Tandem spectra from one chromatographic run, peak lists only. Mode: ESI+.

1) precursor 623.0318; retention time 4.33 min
{331.9442, 11} {393.9640, 20} {413.9703, 12} {415.9663, 12} {455.9825, 17} {475.9897, 21} {477.9844, 35} {540.0038, 90}
{558.0148, 29} {623.0320, 100}

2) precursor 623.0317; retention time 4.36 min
{331.9433, 12} {393.9628, 20} {413.9705, 12} {415.9658, 11} {455.9826, 16} {475.9894, 17} {477.9851, 36} {540.0040, 83}
{558.0146, 29} {623.0316, 100}

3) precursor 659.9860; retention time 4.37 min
{339.1841, 24} {341.1987, 100} {342.2058, 20} {343.1831, 8} {343.2156, 33} {344.2249, 9} {345.2329, 12} {355.1791, 14}
{357.2001, 11} {358.1985, 9}

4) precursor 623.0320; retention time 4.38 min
{393.9633, 18} {413.9707, 12} {415.9667, 12} {455.9831, 17} {475.9899, 18} {477.9855, 31} {540.0039, 81} {541.0068, 11}
{558.0163, 27} {623.0317, 100}

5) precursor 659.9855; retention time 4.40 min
{325.2001, 12} {339.1818, 15} {340.1877, 8} {341.1985, 100} {342.2054, 20} {343.1825, 11} {343.2145, 22} {344.1954, 6}
{357.1877, 5} {437.1934, 9}

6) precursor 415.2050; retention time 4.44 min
{91.0218, 3} {107.0554, 9} {119.0577, 100} {120.0614, 12} {133.0399, 4} {135.0536, 13}

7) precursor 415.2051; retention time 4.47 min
{107.0537, 8} {119.0570, 100} {120.0613, 17} {133.0383, 7} {135.0543, 16} {136.0611, 4} {188.8985, 5} {224.9222, 4}
{280.8856, 4} {294.8785, 5}

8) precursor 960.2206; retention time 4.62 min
{339.1827, 59} {340.1858, 22} {341.1994, 54} {342.2027, 15} {343.2109, 6} {357.1935, 9} {644.0101, 100} {645.0091, 17}
{786.4460, 3} {800.2042, 3}

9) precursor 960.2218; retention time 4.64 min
{226.9395, 4} {337.0942, 8} {339.1827, 54} {340.1855, 18} {341.1982, 79} {342.2053, 19} {343.2060, 8} {357.1977, 7}
{644.0115, 100} {645.0093, 13}

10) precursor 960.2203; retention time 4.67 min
{226.9437, 4} {325.2061, 4} {337.0954, 15} {339.1815, 40} {340.1884, 11} {341.2002, 76} {342.2024, 17} {357.1932, 9}
{644.0106, 100} {645.0137, 14}

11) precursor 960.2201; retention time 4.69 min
{226.9346, 4} {325.2099, 5} {339.1844, 56} {340.1887, 13} {341.1983, 66} {342.2029, 12} {343.2107, 7} {357.1939, 6}
{644.0107, 100} {645.0137, 11}

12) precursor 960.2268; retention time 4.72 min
{325.2009, 3} {339.1842, 57} {340.1863, 11} {340.2746, 9} {341.1987, 71} {342.2017, 10} {357.1978, 5} {359.2133, 3}
{644.0105, 100} {645.0155, 14}

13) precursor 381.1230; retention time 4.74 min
{145.0765, 6} {224.9229, 6} {245.9255, 6} {339.1820, 29} {340.1894, 10} {341.1958, 10} {342.1966, 8} {357.1898, 11}
{379.1328, 7} {381.1225, 100}

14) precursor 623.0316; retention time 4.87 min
{393.9641, 18} {413.9709, 12} {415.9665, 11} {455.9823, 16} {475.9898, 17} {477.9852, 30} {540.0036, 84} {541.0054, 9}
{558.0151, 30} {623.0316, 100}

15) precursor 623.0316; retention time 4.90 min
{331.9433, 8} {393.9635, 17} {413.9707, 10} {415.9656, 11} {455.9835, 13} {475.9891, 16} {477.9852, 28} {540.0038, 80}
{558.0144, 24} {623.0317, 100}

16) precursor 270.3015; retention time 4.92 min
{102.0973, 4} {184.1850, 2} {186.2008, 35} {187.2052, 6} {270.3020, 100}

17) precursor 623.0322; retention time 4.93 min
{331.9438, 9} {393.9634, 21} {413.9709, 12} {415.9659, 13} {455.9825, 17} {475.9894, 20} {477.9854, 32} {540.0039, 85}
{558.0155, 28} {623.0314, 100}

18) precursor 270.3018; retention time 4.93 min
{102.0965, 3} {184.1866, 3} {186.2010, 36} {187.2042, 5} {270.3015, 100}

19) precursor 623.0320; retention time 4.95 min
{393.9637, 18} {413.9692, 11} {415.9651, 11} {455.9834, 15} {475.9901, 18} {477.9849, 29} {540.0035, 80} {541.0055, 10}
{558.0145, 27} {623.0319, 100}

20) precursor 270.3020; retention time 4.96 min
{84.9268, 1} {102.0983, 1} {102.9415, 1} {148.9916, 1} {184.1854, 3} {185.1905, 1} {186.2004, 31} {187.2052, 4}
{226.2363, 1} {270.3015, 100}

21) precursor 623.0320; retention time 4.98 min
{331.9435, 10} {393.9637, 16} {413.9703, 10} {415.9659, 11} {455.9827, 15} {475.9891, 18} {477.9854, 29} {540.0037, 82}
{558.0148, 27} {623.0318, 100}

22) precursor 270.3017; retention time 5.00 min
{93.0377, 2} {102.0985, 3} {143.0609, 2} {145.0778, 2} {158.1677, 5} {171.0978, 1} {184.1885, 4} {186.2015, 28}
{187.2025, 3} {270.3020, 100}

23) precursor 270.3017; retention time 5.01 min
{102.0966, 3} {121.0753, 2} {133.0740, 2} {156.1503, 2} {158.1652, 2} {160.8968, 2} {184.1852, 2} {186.2007, 30}
{226.2375, 3} {270.3013, 100}

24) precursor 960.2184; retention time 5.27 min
{158.9407, 5} {339.1816, 68} {340.1894, 18} {341.1982, 76} {342.2006, 15} {343.2242, 5} {357.1979, 16} {622.0344, 7}
{644.0107, 100} {645.0143, 7}

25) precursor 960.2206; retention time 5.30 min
{338.2156, 6} {339.1823, 53} {340.1824, 13} {341.1980, 100} {342.2041, 10} {343.2077, 12} {357.1967, 12} {358.1964, 6}
{644.0139, 99} {645.0156, 14}

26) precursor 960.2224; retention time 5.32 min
{339.1818, 60} {341.1985, 73} {342.2048, 15} {343.2145, 5} {357.1899, 9} {358.1995, 7} {452.8601, 4} {644.0114, 100}
{645.0054, 8} {697.3028, 4}

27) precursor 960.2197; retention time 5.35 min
{337.1741, 4} {339.1831, 61} {340.1844, 16} {341.1983, 66} {342.2112, 7} {343.2278, 5} {344.1695, 4} {357.1926, 15}
{644.0106, 100} {645.0164, 5}

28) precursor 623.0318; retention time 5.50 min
{331.9431, 10} {393.9633, 19} {413.9702, 12} {415.9661, 13} {455.9829, 15} {475.9893, 18} {477.9849, 32} {540.0040, 82}
{558.0153, 26} {623.0322, 100}

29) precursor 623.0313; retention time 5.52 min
{393.9631, 21} {413.9713, 12} {415.9666, 12} {455.9823, 16} {475.9886, 19} {477.9855, 33} {540.0038, 86} {541.0067, 10}
{558.0154, 29} {623.0318, 100}

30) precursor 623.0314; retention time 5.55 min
{393.9633, 18} {413.9703, 11} {415.9659, 10} {455.9835, 16} {475.9890, 18} {477.9844, 29} {540.0044, 82} {541.0067, 10}
{558.0154, 28} {623.0317, 100}

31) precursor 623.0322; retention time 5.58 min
{331.9431, 11} {393.9638, 20} {413.9703, 11} {415.9669, 12} {455.9830, 18} {475.9902, 20} {477.9851, 30} {540.0040, 88}
{558.0153, 28} {623.0322, 100}

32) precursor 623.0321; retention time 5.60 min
{393.9638, 19} {413.9699, 13} {415.9669, 11} {455.9828, 15} {475.9900, 20} {477.9850, 33} {540.0041, 85} {541.0066, 10}
{558.0155, 28} {623.0319, 100}

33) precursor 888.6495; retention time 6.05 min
{104.0785, 23} {184.0551, 18} {355.1850, 8} {482.3552, 11} {510.3860, 17} {518.4885, 12} {520.5059, 7} {644.0121, 7}
{870.6442, 6} {888.6495, 100}

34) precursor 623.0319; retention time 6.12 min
{331.9438, 9} {393.9625, 18} {413.9707, 11} {455.9823, 15} {475.9897, 17} {477.9855, 29} {540.0037, 83} {541.0073, 9}
{558.0146, 29} {623.0320, 100}

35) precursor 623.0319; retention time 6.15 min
{331.9443, 10} {393.9626, 19} {413.9693, 11} {415.9665, 12} {455.9828, 17} {475.9889, 19} {477.9850, 32} {540.0041, 82}
{558.0151, 27} {623.0314, 100}

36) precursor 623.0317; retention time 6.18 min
{393.9637, 18} {413.9702, 13} {415.9662, 13} {455.9835, 17} {475.9897, 19} {477.9854, 34} {540.0041, 89} {541.0059, 10}
{558.0166, 29} {623.0318, 100}

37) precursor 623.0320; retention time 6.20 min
{331.9444, 10} {393.9631, 21} {413.9706, 12} {415.9660, 12} {455.9831, 14} {475.9901, 19} {477.9852, 31} {540.0038, 85}
{558.0154, 30} {623.0324, 100}

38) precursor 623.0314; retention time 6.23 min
{393.9636, 20} {413.9709, 14} {415.9659, 10} {455.9832, 17} {475.9899, 19} {477.9861, 37} {540.0038, 89} {541.0059, 10}
{558.0164, 28} {623.0319, 100}

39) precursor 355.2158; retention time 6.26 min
{84.9275, 9} {130.9772, 10} {178.8737, 9} {353.2578, 9} {355.2147, 100}

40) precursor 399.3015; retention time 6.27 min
{109.0700, 4} {115.9326, 4} {133.9413, 3} {148.9872, 4} {154.9864, 3} {177.9606, 3} {194.9222, 3} {247.9158, 5}
{341.1979, 3} {399.3012, 100}

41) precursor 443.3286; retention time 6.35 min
{283.2531, 12} {284.2573, 4} {306.0844, 3} {311.1605, 3} {340.3120, 21} {341.3126, 3} {354.1959, 3} {440.4023, 6}
{441.4074, 3} {443.3305, 100}

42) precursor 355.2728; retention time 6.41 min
{138.0732, 7} {155.0566, 5} {178.8701, 6} {180.9141, 5} {220.9142, 5} {230.1237, 6} {355.2727, 100}

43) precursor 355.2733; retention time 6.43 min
{90.9458, 6} {230.1256, 10} {241.1388, 4} {272.9333, 4} {314.1342, 7} {355.2735, 100}

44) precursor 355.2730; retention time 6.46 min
{90.9437, 4} {230.1200, 3} {353.1584, 3} {355.2726, 100}

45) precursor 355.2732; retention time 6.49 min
{151.0866, 4} {230.1248, 4} {330.1916, 3} {338.3369, 3} {355.2741, 100}

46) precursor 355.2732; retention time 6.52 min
{136.0855, 4} {137.0723, 4} {145.0781, 4} {197.1096, 4} {200.1114, 5} {220.9167, 6} {314.2019, 6} {353.1641, 4}
{353.3523, 4} {355.2712, 100}

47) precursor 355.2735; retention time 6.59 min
{136.0799, 2} {148.0658, 3} {188.9007, 2} {230.1221, 2} {353.1407, 2} {355.2722, 100}

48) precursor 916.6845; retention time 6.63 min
{104.0769, 26} {184.0539, 22} {308.2833, 6} {492.3699, 9} {510.3906, 52} {511.3964, 18} {548.5503, 14} {572.3522, 11}
{590.3557, 5} {916.6844, 100}

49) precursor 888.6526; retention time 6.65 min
{104.0761, 35} {184.0502, 12} {350.0311, 14} {464.3444, 13} {482.3584, 37} {510.3809, 26} {518.4903, 23} {520.5058, 14}
{870.6356, 13} {888.6526, 100}

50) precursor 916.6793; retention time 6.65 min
{104.0775, 50} {184.0515, 21} {510.3886, 43} {511.3954, 21} {530.5162, 6} {548.5364, 9} {550.5560, 6} {572.3458, 9}
{898.6644, 12} {916.6852, 100}

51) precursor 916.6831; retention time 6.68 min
{104.0779, 42} {184.0520, 16} {492.3765, 6} {510.3903, 45} {511.3885, 11} {512.3898, 7} {548.5378, 18} {572.3488, 8}
{898.6856, 6} {916.6838, 100}

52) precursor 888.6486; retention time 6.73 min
{104.0787, 48} {184.0532, 23} {482.3557, 38} {483.3620, 18} {510.3875, 36} {511.3933, 17} {518.4913, 10} {520.5121, 20}
{521.5073, 10} {888.6541, 100}

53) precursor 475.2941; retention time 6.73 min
{157.0606, 4} {251.0321, 97} {252.0358, 22} {253.0359, 5} {269.0437, 4} {307.0976, 100} {308.0983, 23} {357.1641, 5}
{363.1639, 69} {364.1681, 17}

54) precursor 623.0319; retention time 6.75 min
{331.9432, 10} {393.9640, 17} {413.9705, 13} {415.9660, 11} {455.9833, 14} {475.9901, 19} {477.9857, 32} {540.0049, 84}
{558.0145, 28} {623.0320, 100}

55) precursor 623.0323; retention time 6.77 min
{393.9635, 19} {413.9702, 14} {415.9659, 14} {455.9821, 17} {475.9895, 19} {477.9859, 33} {540.0039, 85} {541.0067, 10}
{558.0156, 29} {623.0313, 100}

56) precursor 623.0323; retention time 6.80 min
{331.9445, 11} {393.9642, 19} {413.9720, 11} {415.9669, 13} {455.9819, 17} {475.9897, 18} {477.9856, 34} {540.0042, 88}
{558.0143, 28} {623.0320, 100}

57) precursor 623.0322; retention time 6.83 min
{331.9439, 11} {393.9633, 19} {413.9711, 11} {415.9666, 11} {455.9832, 16} {475.9896, 20} {477.9859, 36} {540.0041, 87}
{558.0154, 30} {623.0323, 100}

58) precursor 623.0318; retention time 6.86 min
{331.9437, 10} {393.9638, 21} {413.9721, 11} {415.9669, 10} {455.9822, 16} {475.9908, 19} {477.9857, 33} {540.0040, 86}
{558.0157, 26} {623.0320, 100}

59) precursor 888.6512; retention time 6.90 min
{104.0762, 47} {184.0522, 30} {464.3451, 11} {482.3572, 36} {483.3716, 10} {502.4984, 11} {510.3893, 39} {518.4831, 24}
{520.5046, 24} {888.6509, 100}

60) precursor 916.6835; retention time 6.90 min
{104.0767, 50} {158.9408, 9} {184.0517, 20} {492.3743, 7} {510.3908, 40} {511.3910, 15} {548.5393, 9} {572.3549, 8}
{899.6730, 7} {916.6854, 100}

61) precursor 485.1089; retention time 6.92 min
{104.0748, 2} {298.8854, 2} {373.1923, 3} {481.2618, 3} {485.1091, 100}

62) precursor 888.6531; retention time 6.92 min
{104.0779, 62} {184.0516, 34} {368.0467, 11} {482.3595, 38} {483.3582, 9} {500.4804, 13} {510.3905, 26} {518.4895, 19}
{520.5059, 17} {888.6472, 100}

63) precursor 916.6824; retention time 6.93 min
{104.0765, 47} {184.0501, 12} {368.0451, 5} {492.3785, 6} {510.3873, 31} {511.3923, 13} {548.5405, 5} {572.3404, 6}
{899.6948, 5} {916.6833, 100}

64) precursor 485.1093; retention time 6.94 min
{98.0297, 2} {170.0181, 2} {184.0540, 2} {185.0558, 2} {264.2564, 3} {373.1630, 3} {485.1081, 100}

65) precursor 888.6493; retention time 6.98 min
{104.0767, 45} {184.0518, 24} {482.3570, 21} {500.4751, 9} {510.3896, 31} {511.3921, 10} {518.4901, 17} {520.5090, 8}
{870.6309, 15} {888.6498, 100}

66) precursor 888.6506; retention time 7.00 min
{104.0772, 41} {184.0523, 16} {368.0386, 7} {482.3610, 18} {483.3621, 7} {510.3879, 28} {518.4932, 9} {520.5099, 10}
{870.6295, 8} {888.6517, 100}

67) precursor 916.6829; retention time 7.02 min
{104.0772, 36} {184.0531, 19} {492.3732, 5} {510.3885, 59} {511.3908, 22} {548.5299, 6} {549.5426, 6} {572.3435, 8}
{898.6830, 8} {916.6842, 100}

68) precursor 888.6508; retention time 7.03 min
{104.0771, 40} {184.0535, 22} {482.3592, 31} {510.3922, 33} {511.3940, 13} {518.4930, 13} {520.5036, 14} {701.6023, 9}
{870.6278, 10} {888.6528, 100}

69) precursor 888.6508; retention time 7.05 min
{104.0763, 45} {184.0498, 27} {482.3593, 33} {510.3908, 35} {511.3927, 10} {518.4869, 10} {520.5134, 11} {544.3116, 7}
{870.6439, 12} {888.6504, 100}

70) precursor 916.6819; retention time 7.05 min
{104.0775, 67} {184.0500, 10} {492.3780, 8} {510.3898, 60} {511.3882, 17} {548.5378, 5} {549.5522, 5} {572.3539, 12}
{898.6708, 7} {916.6829, 100}

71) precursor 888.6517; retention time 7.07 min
{104.0771, 42} {184.0527, 35} {482.3577, 28} {510.3911, 29} {518.4930, 11} {520.5062, 13} {544.3148, 10} {572.3522, 9}
{870.6430, 9} {888.6518, 100}

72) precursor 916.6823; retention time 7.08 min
{104.0770, 45} {105.0827, 7} {184.0522, 14} {339.1803, 6} {510.3882, 57} {511.3963, 16} {530.5316, 6} {548.5343, 8}
{898.6714, 7} {916.6793, 100}

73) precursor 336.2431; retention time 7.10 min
{152.0841, 3} {165.0662, 2} {195.0691, 6} {224.1111, 100} {225.1143, 13} {336.2436, 70}

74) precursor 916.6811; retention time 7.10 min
{104.0771, 24} {184.0540, 17} {368.0380, 6} {492.3690, 7} {510.3881, 53} {511.3938, 19} {548.5380, 8} {587.5549, 7}
{898.6667, 8} {916.6812, 100}

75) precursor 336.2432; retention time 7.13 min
{150.0674, 2} {152.0838, 4} {195.0699, 7} {224.1107, 100} {225.1149, 12} {336.2434, 45}

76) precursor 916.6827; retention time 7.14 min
{104.0755, 43} {184.0513, 26} {492.3718, 8} {510.3901, 71} {511.3845, 12} {548.5402, 12} {549.5514, 8} {587.5524, 8}
{898.6631, 13} {916.6821, 100}

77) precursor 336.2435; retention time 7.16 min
{95.0532, 7} {107.0536, 6} {122.0765, 7} {149.0717, 6} {195.0691, 10} {224.1102, 100} {225.1155, 14} {277.1994, 6}
{296.3230, 7} {336.2447, 84}

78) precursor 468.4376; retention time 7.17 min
{194.9129, 17} {216.9445, 6} {262.9063, 11} {311.2858, 42} {312.2852, 14} {328.3090, 15} {329.3054, 6} {368.3419, 100}
{369.3486, 36} {468.4358, 39}

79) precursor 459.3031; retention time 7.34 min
{130.9749, 3} {262.9110, 3} {339.1778, 4} {342.8815, 3} {386.2352, 3} {457.3461, 23} {459.3033, 100}

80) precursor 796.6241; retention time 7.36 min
{124.9725, 4} {184.0524, 100} {185.0563, 7} {191.1597, 3} {392.8623, 4} {508.8057, 3} {793.4910, 4} {793.5699, 34}
{794.5724, 19} {796.6229, 8}

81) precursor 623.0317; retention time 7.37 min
{331.9439, 9} {393.9643, 21} {413.9708, 11} {415.9656, 12} {455.9829, 17} {475.9898, 19} {477.9854, 29} {540.0040, 82}
{558.0159, 28} {623.0318, 100}

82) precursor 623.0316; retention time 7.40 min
{393.9628, 18} {413.9702, 13} {415.9664, 11} {455.9825, 16} {475.9900, 19} {477.9856, 33} {540.0040, 86} {541.0084, 9}
{558.0154, 29} {623.0310, 100}

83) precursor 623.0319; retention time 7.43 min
{393.9633, 19} {413.9703, 12} {415.9669, 11} {455.9830, 18} {475.9897, 19} {477.9850, 30} {540.0040, 80} {541.0082, 9}
{558.0156, 27} {623.0325, 100}

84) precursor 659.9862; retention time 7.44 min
{163.0891, 17} {219.1575, 14} {267.1081, 92} {323.1749, 100} {324.1781, 22} {415.1668, 31} {433.1787, 15} {471.2342, 19}
{527.2990, 20} {528.3015, 15}

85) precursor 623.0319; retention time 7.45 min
{393.9637, 21} {413.9709, 15} {415.9662, 12} {455.9829, 17} {475.9900, 19} {477.9853, 34} {540.0038, 89} {541.0056, 10}
{558.0148, 28} {623.0316, 100}

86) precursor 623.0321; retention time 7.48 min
{331.9447, 11} {393.9633, 18} {413.9706, 13} {415.9660, 11} {455.9830, 19} {475.9907, 20} {477.9845, 34} {540.0040, 84}
{558.0150, 27} {623.0314, 100}

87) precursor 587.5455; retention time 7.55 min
{137.0354, 3} {168.9166, 3} {184.0568, 3} {200.9315, 3} {355.1808, 3} {413.9755, 3} {475.9973, 5} {558.0159, 15}
{587.5472, 100}

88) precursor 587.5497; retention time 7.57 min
{251.1098, 4} {558.0193, 16} {585.3403, 5} {587.5475, 100}

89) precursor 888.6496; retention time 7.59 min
{104.0769, 70} {184.0519, 35} {482.3549, 22} {483.3640, 9} {510.3902, 27} {511.3865, 10} {518.4928, 17} {520.5040, 16}
{870.6469, 9} {888.6495, 100}

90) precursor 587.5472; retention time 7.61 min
{337.0112, 3} {393.9656, 3} {413.9789, 3} {558.0206, 16} {587.5461, 100}

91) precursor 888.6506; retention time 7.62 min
{104.0767, 29} {184.0526, 28} {482.3568, 30} {502.4922, 7} {510.3896, 25} {511.3881, 10} {518.4898, 11} {520.5079, 16}
{870.6403, 7} {888.6494, 100}

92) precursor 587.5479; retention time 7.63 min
{280.1461, 3} {393.9578, 4} {455.2173, 3} {475.9895, 5} {482.2167, 3} {483.2088, 5} {543.2332, 4} {558.0185, 13}
{587.5471, 100}

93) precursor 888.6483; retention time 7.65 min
{104.0771, 29} {184.0525, 28} {482.3578, 33} {483.3586, 9} {502.4980, 11} {510.3899, 31} {520.5094, 18} {870.6496, 8}
{871.6495, 8} {888.6523, 100}

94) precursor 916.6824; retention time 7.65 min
{104.0771, 40} {184.0525, 33} {510.3901, 67} {511.3902, 21} {548.5405, 13} {549.5410, 8} {625.2178, 9} {898.6781, 6}
{914.6619, 6} {916.6835, 100}

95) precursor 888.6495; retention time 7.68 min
{104.0769, 54} {184.0528, 19} {482.3577, 35} {483.3595, 15} {510.3875, 36} {511.3960, 11} {518.4949, 11} {520.5032, 19}
{870.6480, 10} {888.6533, 100}

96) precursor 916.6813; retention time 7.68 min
{104.0772, 44} {105.0809, 8} {184.0529, 22} {301.1988, 7} {510.3906, 53} {511.3958, 12} {512.3958, 7} {548.5420, 9}
{898.6727, 9} {916.6830, 100}

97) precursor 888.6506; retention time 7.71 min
{104.0769, 46} {184.0528, 19} {482.3579, 25} {510.3876, 28} {511.3935, 7} {518.4939, 13} {520.5068, 7} {521.5120, 6}
{572.3520, 8} {888.6523, 100}

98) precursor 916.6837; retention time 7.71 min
{104.0779, 60} {184.0524, 20} {510.3893, 47} {511.3914, 20} {512.3947, 6} {548.5401, 15} {549.5428, 6} {572.3491, 11}
{898.6672, 7} {916.6827, 100}

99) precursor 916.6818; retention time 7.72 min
{104.0775, 50} {105.0785, 6} {184.0518, 16} {368.0442, 7} {510.3858, 46} {511.3963, 12} {548.5370, 9} {898.6768, 12}
{899.6829, 7} {916.6833, 100}

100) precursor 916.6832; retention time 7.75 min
{104.0768, 77} {184.0512, 33} {492.3751, 12} {510.3887, 70} {511.3947, 22} {512.4034, 7} {548.5419, 17} {572.3522, 8}
{898.6689, 11} {916.6810, 100}

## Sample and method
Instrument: maXis
Run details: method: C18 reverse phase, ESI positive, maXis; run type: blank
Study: Sarcophyton coral samples from Palau
Tags: coral
Repository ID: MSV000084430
